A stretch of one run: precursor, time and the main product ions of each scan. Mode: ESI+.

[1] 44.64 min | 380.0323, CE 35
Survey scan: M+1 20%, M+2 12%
mass	Rel. Int.
311.9460	1.000

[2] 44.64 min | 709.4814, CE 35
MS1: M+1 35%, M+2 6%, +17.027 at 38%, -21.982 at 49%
mass	Rel. Int.
453.1711	0.031
471.2269	0.033
510.5310	0.036
597.4714	1.000
611.5630	0.047
631.0688	0.033
691.2427	0.050

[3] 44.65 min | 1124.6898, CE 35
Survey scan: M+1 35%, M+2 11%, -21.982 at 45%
mass	Rel. Int.
994.5747	0.059
995.5560	0.071
1038.6036	0.042
1065.6616	0.699
1066.6171	1.000
1096.6707	0.030
1105.6187	0.148
1106.6339	0.258

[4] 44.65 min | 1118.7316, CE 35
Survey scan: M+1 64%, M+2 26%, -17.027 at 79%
mass	Rel. Int.
521.3220	0.369
779.3618	0.274
835.7017	0.336
837.9701	0.309
893.3723	0.362
908.2985	0.356
919.4781	0.371
962.5731	0.373
985.4600	0.575
1000.9830	0.701
1005.6874	0.762
1082.3940	0.417
1089.5237	0.292
1091.7065	1.000

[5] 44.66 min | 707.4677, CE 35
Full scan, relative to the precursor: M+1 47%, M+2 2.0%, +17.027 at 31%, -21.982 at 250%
mass	Rel. Int.
317.1299	0.045
337.3268	0.033
347.3439	0.050
432.9061	0.034
447.2950	0.064
503.3402	0.059
521.1691	0.094
535.6068	0.069
539.2895	0.089
577.4450	0.099
595.3844	1.000
609.3145	0.237
661.5055	0.053
685.8383	0.080

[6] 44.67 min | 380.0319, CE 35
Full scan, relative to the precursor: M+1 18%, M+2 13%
mass	Rel. Int.
311.9303	1.000

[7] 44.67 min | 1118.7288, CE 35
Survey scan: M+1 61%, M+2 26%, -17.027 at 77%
mass	Rel. Int.
692.8541	0.049
766.5891	0.124
780.0184	0.123
833.8690	0.091
879.1246	0.145
879.7876	0.130
880.7643	0.083
928.2292	0.135
962.3250	0.113
976.6859	0.071
989.5779	0.060
1016.6117	0.056
1089.4641	0.131
1091.6284	1.000

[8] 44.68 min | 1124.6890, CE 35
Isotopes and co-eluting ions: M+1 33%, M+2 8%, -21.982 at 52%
mass	Rel. Int.
994.5303	0.051
995.5254	0.078
1038.6929	0.039
1065.6272	0.646
1066.6064	1.000
1096.6387	0.042
1105.6581	0.139
1106.6418	0.275

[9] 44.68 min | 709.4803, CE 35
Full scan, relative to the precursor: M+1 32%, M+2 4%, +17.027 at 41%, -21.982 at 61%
mass	Rel. Int.
597.3734	1.000

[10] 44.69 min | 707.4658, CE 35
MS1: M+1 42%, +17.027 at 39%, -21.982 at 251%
mass	Rel. Int.
226.9622	0.032
339.2955	0.045
427.0814	0.077
445.2006	0.035
525.7684	0.034
539.3978	0.031
591.5422	0.042
595.5721	1.000
609.2844	0.345
613.6959	0.040
661.3825	0.034
675.1152	0.045
689.5522	0.073

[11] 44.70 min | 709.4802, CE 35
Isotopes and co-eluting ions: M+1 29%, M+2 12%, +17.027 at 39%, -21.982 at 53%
mass	Rel. Int.
597.4081	1.000
611.4912	0.049
691.4295	0.041

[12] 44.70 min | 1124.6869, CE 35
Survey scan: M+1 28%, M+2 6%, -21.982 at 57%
mass	Rel. Int.
994.4948	0.045
995.5686	0.063
1038.6488	0.031
1065.6572	0.566
1066.6208	1.000
1096.7288	0.041
1105.8218	0.141
1106.6689	0.211

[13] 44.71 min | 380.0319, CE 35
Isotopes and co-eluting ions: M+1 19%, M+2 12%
mass	Rel. Int.
311.9406	1.000

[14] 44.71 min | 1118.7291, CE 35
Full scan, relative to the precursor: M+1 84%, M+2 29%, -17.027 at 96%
mass	Rel. Int.
601.3689	0.295
605.4756	0.389
666.1184	0.204
694.6465	0.149
708.5919	0.254
879.5087	0.385
946.2954	0.384
962.3562	0.196
1008.5151	1.000
1010.6411	0.316
1020.3694	0.852
1075.8152	0.139
1091.4436	0.512
1101.8734	0.624

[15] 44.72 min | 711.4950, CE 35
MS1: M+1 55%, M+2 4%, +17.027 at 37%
mass	Rel. Int.
225.0966	0.069
259.0095	0.111
433.3082	0.081
453.1021	0.169
472.0695	0.138
596.2366	0.089
597.2807	0.076
599.5429	1.000
613.4561	0.286
623.3799	0.066
663.0123	0.112
679.3135	0.090
693.2200	0.065
694.6437	0.071

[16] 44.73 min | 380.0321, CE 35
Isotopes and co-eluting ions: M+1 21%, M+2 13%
mass	Rel. Int.
311.9698	1.000

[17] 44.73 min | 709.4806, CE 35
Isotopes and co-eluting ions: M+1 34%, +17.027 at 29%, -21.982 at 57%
mass	Rel. Int.
579.6004	0.043
597.4703	1.000
691.5308	0.037

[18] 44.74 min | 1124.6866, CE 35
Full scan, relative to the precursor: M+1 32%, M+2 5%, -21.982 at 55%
mass	Rel. Int.
994.6532	0.059
995.6136	0.064
1038.6737	0.041
1065.6655	0.856
1066.6440	1.000
1096.6500	0.039
1105.6809	0.197
1106.6492	0.265

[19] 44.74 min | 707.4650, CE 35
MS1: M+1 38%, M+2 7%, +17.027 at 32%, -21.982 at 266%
mass	Rel. Int.
521.4361	0.044
573.3729	0.031
595.4186	1.000
609.4199	0.065
613.5485	0.047

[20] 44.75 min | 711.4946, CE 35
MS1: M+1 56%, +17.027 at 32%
mass	Rel. Int.
367.3768	0.106
499.3868	0.075
521.6282	0.110
524.4138	0.148
563.4777	0.061
594.3952	0.087
597.6312	0.121
598.3108	0.120
599.3561	1.000
599.9836	0.120
613.4179	0.284
634.4952	0.110
693.7343	0.175
694.6127	0.072

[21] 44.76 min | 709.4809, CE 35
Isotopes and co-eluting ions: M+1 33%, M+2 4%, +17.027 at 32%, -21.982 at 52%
mass	Rel. Int.
596.8577	0.039
597.5343	1.000

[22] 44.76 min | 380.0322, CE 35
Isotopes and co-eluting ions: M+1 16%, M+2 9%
mass	Rel. Int.
311.9104	1.000

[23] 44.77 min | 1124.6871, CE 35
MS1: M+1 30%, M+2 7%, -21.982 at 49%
mass	Rel. Int.
994.5339	0.062
995.6877	0.077
1038.6869	0.034
1065.6464	0.748
1066.5969	1.000
1095.6295	0.030
1096.7491	0.038
1105.6431	0.168
1106.6891	0.251

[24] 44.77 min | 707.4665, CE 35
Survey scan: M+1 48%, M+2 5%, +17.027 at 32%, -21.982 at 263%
mass	Rel. Int.
301.2717	0.038
327.3486	0.039
380.3253	0.054
433.7833	0.036
447.6525	0.039
469.3611	0.073
491.2668	0.034
595.5296	1.000
609.3619	0.192
627.3925	0.048

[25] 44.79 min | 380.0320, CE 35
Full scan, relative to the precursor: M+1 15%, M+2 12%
mass	Rel. Int.
311.9073	1.000

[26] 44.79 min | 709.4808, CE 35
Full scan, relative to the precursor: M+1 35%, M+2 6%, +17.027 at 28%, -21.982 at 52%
mass	Rel. Int.
397.4598	0.042
425.4841	0.041
435.1379	0.049
453.0667	0.038
467.3989	0.041
510.3887	0.038
575.4797	0.078
579.5435	0.037
596.7228	0.333
597.6454	1.000
611.5488	0.148
638.6568	0.045
690.9041	0.074
691.6337	0.073

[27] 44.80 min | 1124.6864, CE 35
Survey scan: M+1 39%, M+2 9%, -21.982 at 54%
mass	Rel. Int.
994.6042	0.054
995.5482	0.061
1038.6692	0.034
1065.6741	0.588
1066.6074	1.000
1105.6404	0.145
1106.6300	0.245

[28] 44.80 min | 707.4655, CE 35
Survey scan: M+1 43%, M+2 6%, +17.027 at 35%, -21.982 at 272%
mass	Rel. Int.
451.2119	0.083
471.4449	0.038
521.5572	0.062
573.6717	0.086
595.3765	1.000
609.2622	0.121
613.5093	0.072
689.5381	0.054

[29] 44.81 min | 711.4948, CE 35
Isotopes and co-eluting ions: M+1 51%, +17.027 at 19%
mass	Rel. Int.
250.2303	0.033
473.4590	0.033
485.2365	0.038
525.4845	0.031
563.4638	0.056
597.5196	0.052
598.4858	0.052
599.5560	1.000
607.3234	0.033
613.3590	0.073
693.4872	0.045

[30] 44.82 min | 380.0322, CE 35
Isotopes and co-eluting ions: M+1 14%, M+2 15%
mass	Rel. Int.
311.9354	1.000

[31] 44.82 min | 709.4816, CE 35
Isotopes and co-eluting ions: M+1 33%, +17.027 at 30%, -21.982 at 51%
mass	Rel. Int.
561.6935	0.030
597.4335	1.000
691.4332	0.042

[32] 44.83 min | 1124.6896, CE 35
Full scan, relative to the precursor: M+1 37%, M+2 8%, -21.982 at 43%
mass	Rel. Int.
995.6564	0.067
1038.7261	0.032
1065.7908	0.380
1066.6448	1.000
1096.7729	0.037
1105.7551	0.078
1106.6512	0.231

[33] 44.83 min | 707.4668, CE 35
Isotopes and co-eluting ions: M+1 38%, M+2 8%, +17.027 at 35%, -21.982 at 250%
mass	Rel. Int.
215.1899	0.040
365.2050	0.031
415.2618	0.040
451.4239	0.032
567.6033	0.066
577.5766	0.033
591.5796	0.031
595.5107	1.000
609.4642	0.147
689.3765	0.129

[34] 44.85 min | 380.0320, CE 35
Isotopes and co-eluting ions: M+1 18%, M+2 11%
mass	Rel. Int.
312.0161	1.000

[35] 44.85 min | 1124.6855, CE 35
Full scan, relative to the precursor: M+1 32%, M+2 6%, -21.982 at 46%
mass	Rel. Int.
995.5343	0.065
1038.5796	0.032
1065.6321	0.393
1066.6016	1.000
1096.5897	0.042
1105.6504	0.089
1106.6365	0.259

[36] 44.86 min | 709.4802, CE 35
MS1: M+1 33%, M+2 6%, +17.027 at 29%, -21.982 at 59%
mass	Rel. Int.
299.2900	0.054
397.0571	0.037
596.1829	0.049
597.4208	1.000
611.5646	0.075
691.5225	0.033

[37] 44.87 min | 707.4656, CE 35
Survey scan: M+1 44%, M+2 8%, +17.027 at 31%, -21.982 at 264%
mass	Rel. Int.
308.3512	0.037
383.3506	0.033
469.1976	0.042
521.4010	0.047
595.4056	1.000
596.0572	0.048
609.3289	0.261
613.6108	0.045
647.2718	0.031
675.6052	0.047
689.0738	0.045

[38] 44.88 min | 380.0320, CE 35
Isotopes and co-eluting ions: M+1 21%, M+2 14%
mass	Rel. Int.
311.9418	1.000

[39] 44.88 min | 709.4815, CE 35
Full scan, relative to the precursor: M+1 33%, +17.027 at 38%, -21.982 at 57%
mass	Rel. Int.
596.4405	0.083
597.5757	1.000
611.3568	0.054

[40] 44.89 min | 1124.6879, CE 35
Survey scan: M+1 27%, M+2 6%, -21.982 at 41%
mass	Rel. Int.
994.5288	0.034
995.5684	0.082
1038.6180	0.038
1065.6753	0.543
1066.6295	1.000
1096.7412	0.037
1105.6636	0.132
1106.6274	0.257

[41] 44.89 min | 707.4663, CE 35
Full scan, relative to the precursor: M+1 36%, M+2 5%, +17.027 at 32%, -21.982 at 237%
mass	Rel. Int.
263.3235	0.040
293.1010	0.043
301.3349	0.044
329.1973	0.051
451.2844	0.050
463.2866	0.055
469.4628	0.052
519.2335	0.142
535.3658	0.061
537.4604	0.068
595.3642	1.000
609.5217	0.363
627.0587	0.055
689.2382	0.144

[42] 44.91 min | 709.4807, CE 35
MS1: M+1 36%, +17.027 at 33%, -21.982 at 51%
mass	Rel. Int.
597.5092	1.000
611.4473	0.030

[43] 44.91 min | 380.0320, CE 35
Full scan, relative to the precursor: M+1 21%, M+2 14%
mass	Rel. Int.
311.9390	1.000

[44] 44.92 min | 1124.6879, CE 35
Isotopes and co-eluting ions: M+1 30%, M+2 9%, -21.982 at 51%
mass	Rel. Int.
994.5669	0.045
995.5950	0.068
1038.6226	0.034
1065.6295	0.475
1066.6422	1.000
1096.7896	0.032
1105.8276	0.135
1106.6835	0.231

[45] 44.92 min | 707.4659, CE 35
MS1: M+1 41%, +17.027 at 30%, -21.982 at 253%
mass	Rel. Int.
447.1018	0.071
451.4334	0.049
537.8112	0.034
573.4404	0.036
595.4847	1.000
609.4927	0.106
627.6347	0.053
689.7087	0.047

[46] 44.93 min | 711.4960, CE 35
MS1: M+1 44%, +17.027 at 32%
mass	Rel. Int.
293.2576	0.032
471.0983	0.030
496.5394	0.035
599.4774	1.000
613.5812	0.087
683.5937	0.067
693.4174	0.067

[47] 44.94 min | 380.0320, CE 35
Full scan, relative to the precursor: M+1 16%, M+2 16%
mass	Rel. Int.
311.9584	1.000

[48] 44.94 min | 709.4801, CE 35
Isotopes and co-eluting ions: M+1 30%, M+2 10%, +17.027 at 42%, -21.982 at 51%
mass	Rel. Int.
596.1783	0.049
597.5361	1.000
611.4652	0.043
691.3081	0.062

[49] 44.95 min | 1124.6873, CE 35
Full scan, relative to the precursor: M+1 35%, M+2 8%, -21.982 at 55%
mass	Rel. Int.
994.5826	0.058
995.5818	0.061
1037.6600	0.033
1038.6245	0.046
1065.6407	0.785
1066.6089	1.000
1095.6899	0.033
1096.6544	0.038
1105.6017	0.179
1106.6171	0.245

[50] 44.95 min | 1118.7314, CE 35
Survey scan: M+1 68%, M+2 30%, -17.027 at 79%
mass	Rel. Int.
722.4272	0.212
763.6121	0.213
781.5048	0.327
862.7124	0.259
877.5775	0.153
955.5858	0.281
962.6891	0.319
979.5643	0.424
1013.6707	0.220
1033.1376	0.222
1074.9153	1.000
1086.9684	0.948
1089.4307	0.669
1091.3492	0.193

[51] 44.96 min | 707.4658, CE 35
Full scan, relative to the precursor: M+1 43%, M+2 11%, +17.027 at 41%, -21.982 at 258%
mass	Rel. Int.
595.5104	1.000

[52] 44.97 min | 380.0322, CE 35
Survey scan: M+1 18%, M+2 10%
mass	Rel. Int.
311.9323	1.000

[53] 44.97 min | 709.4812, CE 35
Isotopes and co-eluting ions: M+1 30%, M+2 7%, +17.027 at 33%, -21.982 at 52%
mass	Rel. Int.
597.4671	1.000
691.3740	0.031

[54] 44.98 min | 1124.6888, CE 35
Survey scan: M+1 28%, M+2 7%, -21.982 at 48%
mass	Rel. Int.
994.7100	0.038
995.6040	0.057
1038.6145	0.046
1065.5800	0.470
1066.5988	1.000
1067.7013	0.030
1096.7354	0.040
1105.6406	0.109
1106.6365	0.229

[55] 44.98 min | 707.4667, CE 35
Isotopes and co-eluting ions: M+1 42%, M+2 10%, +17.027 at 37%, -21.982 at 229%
mass	Rel. Int.
331.1245	0.036
395.3052	0.040
415.7217	0.034
447.1522	0.070
469.3093	0.034
521.4822	0.034
539.4346	0.050
573.2335	0.041
595.5202	1.000
599.3065	0.049
609.4251	0.115
627.5836	0.032

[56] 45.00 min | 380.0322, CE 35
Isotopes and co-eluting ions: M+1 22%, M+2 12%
mass	Rel. Int.
311.9624	1.000

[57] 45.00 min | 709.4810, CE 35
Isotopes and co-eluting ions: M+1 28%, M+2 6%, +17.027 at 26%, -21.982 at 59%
mass	Rel. Int.
597.4465	1.000

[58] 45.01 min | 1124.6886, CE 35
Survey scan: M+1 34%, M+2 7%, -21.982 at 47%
mass	Rel. Int.
994.6199	0.037
995.6674	0.075
1038.6631	0.038
1065.6105	0.496
1066.5933	1.000
1096.6250	0.047
1105.6354	0.125
1106.6216	0.245

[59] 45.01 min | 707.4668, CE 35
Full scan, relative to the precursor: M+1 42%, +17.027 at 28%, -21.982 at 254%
mass	Rel. Int.
469.2379	0.035
539.5085	0.042
595.3901	1.000
609.3837	0.067
613.4413	0.071

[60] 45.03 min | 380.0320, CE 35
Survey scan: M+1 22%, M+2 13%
mass	Rel. Int.
311.9219	1.000

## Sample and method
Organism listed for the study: Brassica oleracea var. capitata
Instrument: LTQ-FT (Thermo Fisher Scientific)
Sample: organism: Brassica oleracea var. capitata; tissue: leaf; cultivar: K7-705
Project: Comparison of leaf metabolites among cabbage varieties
